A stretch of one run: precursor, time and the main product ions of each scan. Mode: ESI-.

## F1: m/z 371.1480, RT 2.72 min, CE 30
68.059 47
78.958 999
96.968 74
103.919 56
269.050 47
371.147 520

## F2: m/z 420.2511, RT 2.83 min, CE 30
374.245 999
375.248 213

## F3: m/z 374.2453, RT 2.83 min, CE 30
58.889 30
71.076 33
96.883 30
103.918 56
130.991 37
145.818 39
154.837 39
191.192 36
305.811 36
374.245 999

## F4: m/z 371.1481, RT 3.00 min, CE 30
78.958 999
96.968 83
103.919 48
183.912 57
371.148 382

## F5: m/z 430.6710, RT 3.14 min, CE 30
53.099 230
59.662 238
70.633 245
71.394 271
77.292 283
91.576 999
97.676 249
145.928 240
205.421 288
230.987 388

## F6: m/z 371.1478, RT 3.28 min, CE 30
78.958 999
211.945 55
255.160 87
256.164 231
321.305 69
371.147 369

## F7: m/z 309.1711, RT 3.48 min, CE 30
99.007 999
102.947 117
103.919 330
134.987 249
146.938 138
151.075 208
178.977 435
197.876 181
209.154 745
210.159 86

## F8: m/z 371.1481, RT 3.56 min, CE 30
78.958 999
82.025 52
96.968 97
103.919 62
207.901 48
371.148 545

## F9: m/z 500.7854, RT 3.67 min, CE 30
84.017 598
122.117 721
146.937 999
203.104 620
257.830 682
349.060 759
478.405 677

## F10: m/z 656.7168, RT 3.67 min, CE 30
50.019 297
55.009 303
56.825 283
91.306 290
91.574 999
107.286 279
129.711 353
234.581 370
406.575 350
519.013 337

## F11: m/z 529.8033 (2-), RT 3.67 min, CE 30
73.435 185
89.846 197
91.576 999
131.727 202
146.937 265
192.304 221
215.362 221
272.780 234
950.654 250

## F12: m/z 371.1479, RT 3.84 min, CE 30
51.030 44
75.969 49
78.958 999
96.968 72
140.981 64
150.956 63
183.912 77
259.229 71
371.147 583

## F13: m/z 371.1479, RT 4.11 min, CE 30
78.958 999
85.005 61
89.903 62
103.919 86
235.927 93
371.146 600

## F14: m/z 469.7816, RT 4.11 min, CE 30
183.925 367
213.772 258
242.176 999
279.768 245
323.900 351
379.246 265

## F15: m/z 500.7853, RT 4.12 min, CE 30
63.983 552
79.050 684
94.056 601
146.937 999
451.473 796

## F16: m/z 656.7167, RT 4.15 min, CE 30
51.136 465
56.489 476
73.524 602
74.433 467
91.574 999
170.984 503
198.759 624
216.565 672
259.019 529
293.145 742

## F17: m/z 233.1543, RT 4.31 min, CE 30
99.924 22
100.924 23
101.923 49
103.919 32
115.919 18
116.919 30
144.941 28
145.007 46
188.997 68
233.154 999

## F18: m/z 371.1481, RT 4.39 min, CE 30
78.958 999
103.919 69
110.007 46
130.107 61
158.006 57
183.913 70
371.147 482

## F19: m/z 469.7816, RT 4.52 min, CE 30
70.999 836
96.959 798
137.082 726
174.955 999
205.062 862
249.266 787
419.253 926

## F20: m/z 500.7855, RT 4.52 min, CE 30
60.166 294
60.387 305
63.500 363
65.322 344
67.959 297
81.537 289
91.254 332
91.575 999
146.938 401
269.510 431

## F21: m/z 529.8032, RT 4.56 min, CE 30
55.032 283
59.296 313
61.844 289
71.528 281
79.122 260
88.486 288
89.882 279
91.571 374
91.576 999
274.313 303

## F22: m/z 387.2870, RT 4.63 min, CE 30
79.093 367
102.054 878
103.919 418
133.922 396
145.938 445
159.892 492
222.028 422
266.830 352
268.851 999
312.842 474

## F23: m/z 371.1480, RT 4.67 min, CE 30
78.958 999
110.914 71
239.188 75
281.718 79
371.145 602

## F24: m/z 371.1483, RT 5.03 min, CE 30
56.925 58
78.958 999
96.968 66
104.928 82
181.142 73
183.912 99
280.084 71
353.789 85
371.148 389

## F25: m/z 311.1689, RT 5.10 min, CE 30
50.902 43
103.919 94
158.979 48
174.955 90
183.011 103
199.871 103
283.837 72
293.241 64
301.228 54
311.169 999

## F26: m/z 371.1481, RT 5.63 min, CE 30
59.095 73
75.355 92
78.958 999
91.576 287
160.549 91
183.912 114
214.457 99
218.725 94
228.631 103
371.148 475

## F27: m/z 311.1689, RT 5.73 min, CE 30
69.877 36
103.918 46
136.908 101
158.978 75
166.922 61
174.955 71
183.011 94
199.872 64
283.839 59
311.169 999

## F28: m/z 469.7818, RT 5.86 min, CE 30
52.995 313
56.509 334
77.161 330
91.572 999
91.579 722
130.354 348
147.136 365
174.955 509
231.570 603
402.597 433

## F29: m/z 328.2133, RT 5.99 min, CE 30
102.055 812
128.034 999
174.954 387
178.977 356
199.169 873
240.233 268
241.876 426
261.902 272
284.223 341
328.213 752

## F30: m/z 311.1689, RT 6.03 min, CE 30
136.909 95
174.956 71
183.011 93
311.169 999

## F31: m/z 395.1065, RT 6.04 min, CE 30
96.958 240
105.012 78
127.898 76
136.968 66
180.913 74
265.148 999
266.152 112
338.886 81
359.771 75
395.105 178

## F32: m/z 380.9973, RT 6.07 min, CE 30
103.919 999
113.079 538
146.960 816
170.076 524
180.987 514
239.210 594
369.093 561

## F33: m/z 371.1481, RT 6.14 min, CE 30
78.958 999
87.080 91
103.919 108
183.913 111
337.857 100
371.149 522

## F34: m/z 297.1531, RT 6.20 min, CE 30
94.993 88
103.919 63
129.147 48
144.990 148
183.010 82
183.139 63
213.841 54
215.860 60
279.810 57
297.153 999

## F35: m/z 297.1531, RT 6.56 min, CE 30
94.993 45
144.990 107
181.791 49
183.010 58
183.138 72
196.934 49
232.925 45
276.811 52
290.051 50
297.153 999

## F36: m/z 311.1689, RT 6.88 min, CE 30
79.111 34
103.919 58
183.011 90
199.871 40
203.180 39
257.147 42
311.169 999

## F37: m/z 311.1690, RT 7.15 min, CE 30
103.919 79
183.012 62
199.871 50
233.970 39
236.131 39
248.962 38
311.169 999

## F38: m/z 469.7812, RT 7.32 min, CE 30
85.014 772
103.918 793
110.852 862
182.939 961
228.808 999
303.222 839
356.040 823

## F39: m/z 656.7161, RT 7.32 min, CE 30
68.765 163
74.200 184
76.847 175
91.576 999
263.427 169
305.870 222
385.162 228
493.126 191

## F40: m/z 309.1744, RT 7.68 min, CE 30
96.959 266
122.974 16
178.977 18
309.174 999

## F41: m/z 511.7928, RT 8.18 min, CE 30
71.944 373
123.120 374
123.129 375
146.937 999
173.925 664
190.928 858
263.092 471
350.395 415
468.263 537
469.808 590

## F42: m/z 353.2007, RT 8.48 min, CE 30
79.956 15
96.959 221
102.947 42
103.919 16
122.974 19
146.937 63
183.912 18
190.928 10
218.869 11
353.200 999

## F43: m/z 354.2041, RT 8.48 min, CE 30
79.956 49
96.959 913
98.954 63
102.947 37
103.918 66
122.974 72
183.912 77
354.204 999

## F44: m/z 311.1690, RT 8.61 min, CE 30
89.027 27
103.919 26
158.977 36
174.955 67
183.011 52
198.875 24
199.871 30
213.752 27
215.933 23
311.169 999

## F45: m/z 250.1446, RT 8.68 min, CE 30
87.924 265
103.919 999
104.927 173
105.935 87
117.000 108
123.945 232
160.989 601
161.992 49
204.980 256
250.144 685

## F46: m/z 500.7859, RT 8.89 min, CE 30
53.518 384
55.005 350
58.932 360
59.781 354
91.572 999
91.578 887
92.260 377
130.788 477
142.605 453
155.257 451

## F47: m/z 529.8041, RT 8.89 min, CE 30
70.042 782
103.919 999
186.910 782
196.179 889

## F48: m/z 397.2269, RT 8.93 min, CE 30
96.959 189
104.935 12
130.991 31
144.101 11
144.990 44
194.985 13
200.808 12
257.981 11
310.371 12
397.226 999

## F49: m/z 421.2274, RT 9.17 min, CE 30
80.964 999
92.066 51
102.947 116
103.919 122
115.920 53
146.937 150
297.129 61
369.733 60
421.227 393

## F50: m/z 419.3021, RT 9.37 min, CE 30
85.115 816
103.919 743
170.045 876
286.997 999

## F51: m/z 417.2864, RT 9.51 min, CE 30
57.488 172
70.892 188
76.077 189
91.575 999
137.356 210

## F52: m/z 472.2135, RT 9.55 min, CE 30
96.958 275
103.919 828
106.923 238
325.184 288
354.023 268
355.193 999
400.226 317
472.211 635

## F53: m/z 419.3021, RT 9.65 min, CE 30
52.792 458
60.491 478
91.573 999
99.924 623
100.055 529
134.757 502
139.641 549
159.432 503
243.550 627
379.323 753

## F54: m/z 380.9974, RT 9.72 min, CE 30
79.016 745
91.128 745
94.044 938
174.954 999
179.902 919

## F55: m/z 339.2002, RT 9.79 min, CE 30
71.978 53
102.947 186
146.937 294
183.011 79
190.928 61
339.200 999

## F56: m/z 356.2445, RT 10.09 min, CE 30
102.055 691
128.034 699
224.861 626
227.201 510
240.854 182
268.265 203
268.851 393
312.255 324
312.840 179
356.244 999

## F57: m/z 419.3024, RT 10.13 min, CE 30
55.960 722
75.873 711
174.955 999
249.158 786
273.919 835
363.402 825
380.193 755

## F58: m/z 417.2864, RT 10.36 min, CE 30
115.919 999
159.874 955
280.041 984
298.300 863
331.288 908

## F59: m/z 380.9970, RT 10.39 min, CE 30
59.914 686
69.058 709
103.919 966
146.938 999
149.073 928
174.956 857
182.991 893
236.099 934
282.708 874

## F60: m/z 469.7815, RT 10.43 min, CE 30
75.026 592
103.918 999
104.892 606
171.196 697
174.956 897
385.064 803

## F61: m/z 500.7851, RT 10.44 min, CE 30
135.132 658
146.937 999
150.113 635
150.831 662
190.927 800
211.221 743
223.217 781
307.704 930
413.217 773

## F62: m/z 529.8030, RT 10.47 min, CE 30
72.101 821
123.955 882
325.183 999
376.831 931
473.062 976

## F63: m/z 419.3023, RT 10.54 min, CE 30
55.589 271
62.785 219
66.250 247
91.574 999
244.371 251
246.478 298
256.063 272

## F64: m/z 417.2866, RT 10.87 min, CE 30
115.919 999
167.202 905
214.031 817
230.006 869
333.946 865

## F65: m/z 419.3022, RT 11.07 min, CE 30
54.888 287
91.575 999
119.754 351
155.580 336
167.360 393
174.955 402
194.949 375
256.600 391
280.761 379

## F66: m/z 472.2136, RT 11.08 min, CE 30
95.950 347
103.919 999
123.969 348
174.955 515
259.913 462
355.194 715
400.227 531

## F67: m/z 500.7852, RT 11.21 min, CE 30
55.535 369
66.863 359
70.761 358
91.572 999
91.578 924
92.329 429
250.384 443
270.631 462
283.724 500
365.482 431

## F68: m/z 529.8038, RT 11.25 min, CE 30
50.909 585
100.110 754
146.937 870
211.763 634
253.251 787
339.197 999
345.890 810
432.702 797
500.470 981

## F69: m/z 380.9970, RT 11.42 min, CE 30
50.054 221
65.046 247
76.488 355
76.790 241
81.690 267
91.576 999
174.955 526
337.577 345

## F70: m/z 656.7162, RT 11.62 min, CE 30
55.899 948
57.954 757
84.073 905
190.191 917
244.909 999

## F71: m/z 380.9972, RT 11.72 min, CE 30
114.008 806
130.992 999
145.819 812
192.927 954

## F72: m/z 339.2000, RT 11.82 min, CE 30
61.987 29
96.959 54
102.947 48
103.919 30
135.168 22
146.937 76
183.011 64
204.816 23
292.265 22
339.200 999

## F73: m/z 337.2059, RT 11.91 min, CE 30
96.959 204
122.974 10
146.938 10
162.982 11
206.972 22
253.931 8
281.926 12
337.206 999

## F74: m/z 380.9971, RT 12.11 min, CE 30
50.444 258
56.341 270
61.987 248
88.549 249
91.574 999
130.990 346
149.209 260
172.743 308
276.745 264
285.523 312

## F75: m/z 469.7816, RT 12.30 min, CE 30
95.918 721
174.955 841
257.083 999
339.201 759

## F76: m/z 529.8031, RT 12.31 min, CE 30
57.812 203
91.575 999
102.424 230
111.505 241
157.913 224
316.078 234
344.061 210
349.484 235
349.531 280
427.574 226

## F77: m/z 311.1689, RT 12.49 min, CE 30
103.919 79
115.920 60
136.909 43
174.955 54
183.011 76
183.111 38
311.169 999

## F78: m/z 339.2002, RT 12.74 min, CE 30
81.082 18
88.879 20
101.071 17
102.947 36
103.918 18
146.937 64
183.011 51
286.177 20
293.031 19
339.200 999

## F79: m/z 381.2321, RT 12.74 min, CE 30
79.956 11
96.959 195
113.053 10
117.988 10
381.232 999

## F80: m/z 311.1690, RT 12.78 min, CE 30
67.900 33
136.908 38
158.977 51
174.955 47
183.012 165
199.872 49
220.044 46
257.773 44
311.169 999

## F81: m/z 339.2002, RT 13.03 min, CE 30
88.956 24
103.919 27
146.938 132
183.011 66
191.945 29
339.200 999

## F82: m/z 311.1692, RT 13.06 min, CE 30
103.919 47
104.074 31
108.861 34
140.958 34
147.153 32
174.109 35
174.955 63
183.011 71
199.871 58
311.169 999

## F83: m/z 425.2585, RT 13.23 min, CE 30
96.959 254
122.975 36
130.991 45
180.988 66
268.850 29
277.135 31
312.839 30
380.995 55
399.802 26
425.258 999

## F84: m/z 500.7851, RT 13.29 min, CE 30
62.056 696
95.014 695
134.150 793
168.867 803
190.090 999
217.141 837
218.869 918
411.367 819
431.797 879

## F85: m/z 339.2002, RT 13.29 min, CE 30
89.927 23
102.947 52
146.937 87
178.856 24
178.872 26
183.011 73
285.779 31
339.200 999

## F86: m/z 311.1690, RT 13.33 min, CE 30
91.920 39
130.983 40
130.992 37
174.955 44
183.012 56
199.870 41
202.770 35
214.139 45
291.837 44
311.169 999

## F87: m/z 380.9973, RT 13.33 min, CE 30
146.961 604
174.955 999
180.989 662
211.086 501

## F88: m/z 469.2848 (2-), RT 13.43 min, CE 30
91.574 162
96.958 68
112.149 46
116.478 45
174.954 55
285.547 43
416.718 56
434.578 54
436.762 68
469.284 999

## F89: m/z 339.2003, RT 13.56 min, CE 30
69.924 28
82.096 26
102.947 57
146.937 50
183.011 59
326.282 32
339.200 999

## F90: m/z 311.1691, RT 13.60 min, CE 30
67.000 30
164.951 39
174.954 78
311.169 999

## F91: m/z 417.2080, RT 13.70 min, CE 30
101.017 131
145.007 766
188.998 999
227.200 51
246.124 41
268.140 41
329.410 40
343.206 44
387.196 52
417.208 935

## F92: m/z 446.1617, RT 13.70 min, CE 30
103.919 419
130.991 579
144.990 313
146.974 204
190.964 999
222.953 354
227.200 676
285.152 819
329.141 924
373.130 332

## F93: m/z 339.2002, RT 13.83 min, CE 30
59.090 23
69.987 26
102.947 36
103.919 35
110.079 27
146.937 91
183.011 66
200.914 28
311.094 35
339.200 999

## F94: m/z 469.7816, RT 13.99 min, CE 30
111.024 809
135.025 819
200.053 750
210.055 790
238.989 904
277.341 895
339.205 887
398.409 999

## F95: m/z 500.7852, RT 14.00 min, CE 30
61.690 372
66.608 480
70.147 434
82.618 384
91.575 999
111.711 420
111.850 391
130.448 388
205.408 513
352.406 422

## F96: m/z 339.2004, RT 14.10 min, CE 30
102.947 61
146.937 100
183.011 80
283.023 33
339.200 999

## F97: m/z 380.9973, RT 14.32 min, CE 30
103.010 553
103.918 765
130.993 529
172.994 669
174.955 999
233.216 640

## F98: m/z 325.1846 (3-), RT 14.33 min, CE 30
91.574 69
174.955 74
178.977 132
210.949 71
220.110 42
272.299 42
279.856 103
294.272 42
325.184 999
481.521 44

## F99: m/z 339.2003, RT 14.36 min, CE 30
82.054 42
93.996 40
102.947 105
116.151 41
146.937 92
183.011 139
186.078 43
339.200 999

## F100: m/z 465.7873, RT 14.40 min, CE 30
82.045 358
82.072 398
84.988 324
142.976 361
154.973 352
174.955 999
205.892 365
275.078 378
405.248 401

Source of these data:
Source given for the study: Reticulitermes speratus
Acquired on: Q Exactive
This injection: tissue: King food; isolate: KF_MT552; organism: Reticulitermes speratus
